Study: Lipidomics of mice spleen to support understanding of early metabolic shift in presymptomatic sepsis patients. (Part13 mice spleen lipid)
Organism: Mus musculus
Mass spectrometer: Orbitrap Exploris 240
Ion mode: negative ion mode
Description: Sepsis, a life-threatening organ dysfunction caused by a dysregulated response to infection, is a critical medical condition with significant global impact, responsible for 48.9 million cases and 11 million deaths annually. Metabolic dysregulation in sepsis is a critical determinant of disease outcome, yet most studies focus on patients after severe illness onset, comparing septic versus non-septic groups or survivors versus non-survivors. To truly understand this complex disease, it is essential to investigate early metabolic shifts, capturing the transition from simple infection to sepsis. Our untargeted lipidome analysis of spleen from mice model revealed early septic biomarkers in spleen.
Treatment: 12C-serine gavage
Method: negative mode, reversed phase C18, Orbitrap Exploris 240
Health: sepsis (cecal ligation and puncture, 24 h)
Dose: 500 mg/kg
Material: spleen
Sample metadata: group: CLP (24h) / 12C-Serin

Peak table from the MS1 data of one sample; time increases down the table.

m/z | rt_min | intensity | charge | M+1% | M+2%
210.950 | 2.83 | 7.6e5 | - | - | -
299.002 | 2.83 | 2.3e5 | - | - | -
255.822 | 2.83 | 2.0e5 | - | - | -
229.874 | 2.83 | 1.7e5 | - | - | -
219.845 | 2.84 | 8.1e5 | - | - | -
229.920 | 2.84 | 1.7e5 | - | - | -
217.866 | 2.86 | 2.3e5 | - | - | -
769.995 | 2.90 | 9.0e5 | 1 | 48 | -
773.990 | 2.90 | 6.9e5 | 1 | 42 | -
750.041 | 2.90 | 3.2e5 | - | - | -
812.034 | 2.90 | 1.9e5 | - | - | -
794.030 | 2.91 | 6.9e5 | 1 | 80 | 88
203.074 | 2.91 | 4.6e5 | - | - | -
732.023 | 2.91 | 4.2e5 | - | - | -
1271.230 | 2.91 | 3.0e5 | - | - | -
767.153 | 2.91 | 2.9e5 | - | - | -
813.033 | 2.91 | 1.8e5 | - | - | -
795.107 | 2.91 | 1.7e5 | - | - | -
1334.206 | 2.91 | 1.6e5 | - | - | -
775.104 | 2.92 | 5.6e5 | - | - | -
805.058 | 2.92 | 4.3e5 | - | - | -
636.151 | 2.92 | 4.3e5 | - | - | -
689.138 | 2.92 | 3.9e5 | - | - | -
698.128 | 2.92 | 3.6e5 | - | - | -
697.127 | 2.92 | 3.5e5 | - | - | -
741.135 | 2.92 | 3.4e5 | - | - | -
201.071 | 2.92 | 2.9e5 | - | - | -
434.872 | 2.92 | 2.7e5 | - | - | -
317.072 | 2.92 | 2.3e5 | - | - | -
227.494 | 2.92 | 2.1e5 | - | - | -
823.064 | 2.92 | 2.1e5 | - | - | -
1332.206 | 2.92 | 2.1e5 | - | - | -
255.770 | 2.92 | 1.9e5 | - | - | -
294.885 | 2.92 | 1.4e5 | - | - | -
298.046 | 2.93 | 8.7e5 | - | - | -
241.056 | 2.93 | 7.7e5 | - | - | -
224.027 | 2.93 | 7.0e5 | - | - | -
635.150 | 2.93 | 6.3e5 | - | - | -
225.025 | 2.93 | 5.1e5 | - | - | -
699.124 | 2.93 | 4.6e5 | 1 | 62 | -
637.149 | 2.93 | 2.8e5 | - | - | -
570.846 | 2.93 | 2.4e5 | - | - | -
755.036 | 2.93 | 1.8e5 | - | - | -
456.862 | 2.93 | 1.6e5 | - | - | -
674.148 | 2.93 | 1.4e5 | - | - | -
321.904 | 2.93 | 1.4e5 | - | - | -
299.044 | 2.94 | 5.7e5 | - | - | -
772.993 | 2.94 | 5.7e5 | - | - | -
804.058 | 2.94 | 4.8e5 | - | - | -
709.078 | 2.94 | 4.3e5 | - | - | -
680.158 | 2.94 | 3.9e5 | - | - | -
738.082 | 2.94 | 3.7e5 | - | - | -
739.081 | 2.94 | 3.3e5 | - | - | -
1270.230 | 2.94 | 2.6e5 | - | - | -
699.048 | 2.94 | 2.6e5 | 1 | 69 | 73
672.149 | 2.94 | 2.5e5 | - | - | -
822.063 | 2.94 | 2.4e5 | - | - | -
716.156 | 2.94 | 1.6e5 | - | - | -
757.027 | 2.95 | 6.1e5 | 1 | 56 | 75
797.028 | 2.95 | 3.7e5 | 1 | 59 | -
769.128 | 2.95 | 3.6e5 | 1 | 67 | 58
776.105 | 2.95 | 3.4e5 | 1 | 72 | 39
758.072 | 2.95 | 3.0e5 | - | - | -
767.052 | 2.95 | 2.6e5 | - | - | -
806.057 | 2.95 | 2.5e5 | - | - | -
761.027 | 2.95 | 2.4e5 | - | - | -
731.118 | 2.95 | 1.9e5 | - | - | -
745.005 | 2.95 | 1.8e5 | - | - | -
793.110 | 2.96 | 3.9e5 | 1 | 65 | -
733.024 | 2.96 | 3.0e5 | - | - | -
775.987 | 2.96 | 2.2e5 | - | - | -
638.833 | 2.96 | 1.5e5 | - | - | -
742.052 | 2.97 | 4.5e5 | 1 | 61 | -
780.026 | 2.97 | 1.9e5 | - | - | -
1030.312 | 2.97 | 1.4e5 | - | - | -
991.420 | 3.00 | 3.6e5 | 1 | 70 | -
711.071 | 3.00 | 1.4e5 | - | - | -
836.076 | 3.00 | 1.3e5 | - | - | -
954.281 | 3.01 | 3.1e5 | 1 | 65 | 81
935.356 | 3.01 | 1.8e5 | 1 | 80 | 71
964.310 | 3.01 | 1.7e5 | 1 | 66 | 51
494.105 | 3.01 | 1.4e5 | - | - | -
631.078 | 3.01 | 1.3e5 | - | - | -
518.142 | 3.02 | 9.5e5 | 1 | 24 | 102
502.223 | 3.02 | 8.5e5 | 1 | 31 | -
745.115 | 3.02 | 4.7e5 | 1 | 68 | 59
522.136 | 3.02 | 3.0e5 | 1 | 31 | -
570.211 | 3.02 | 2.5e5 | - | - | -
655.068 | 3.02 | 2.0e5 | 1 | 61 | -
457.298 | 3.02 | 1.8e5 | 1 | 22 | -
633.076 | 3.02 | 1.3e5 | 1 | 44 | -
473.270 | 3.03 | 1.0e6 | 1 | 26 | -
445.275 | 3.03 | 4.4e5 | 1 | 29 | -
486.159 | 3.03 | 3.9e5 | 1 | 29 | -
505.172 | 3.03 | 3.4e5 | 1 | 23 | 32
480.170 | 3.03 | 2.8e5 | - | - | -
505.051 | 3.03 | 2.7e5 | 1 | 53 | 39
393.278 | 3.03 | 2.2e5 | - | - | -
791.123 | 3.03 | 1.9e5 | 1 | 63 | 53
384.161 | 3.04 | 3.1e5 | - | - | -
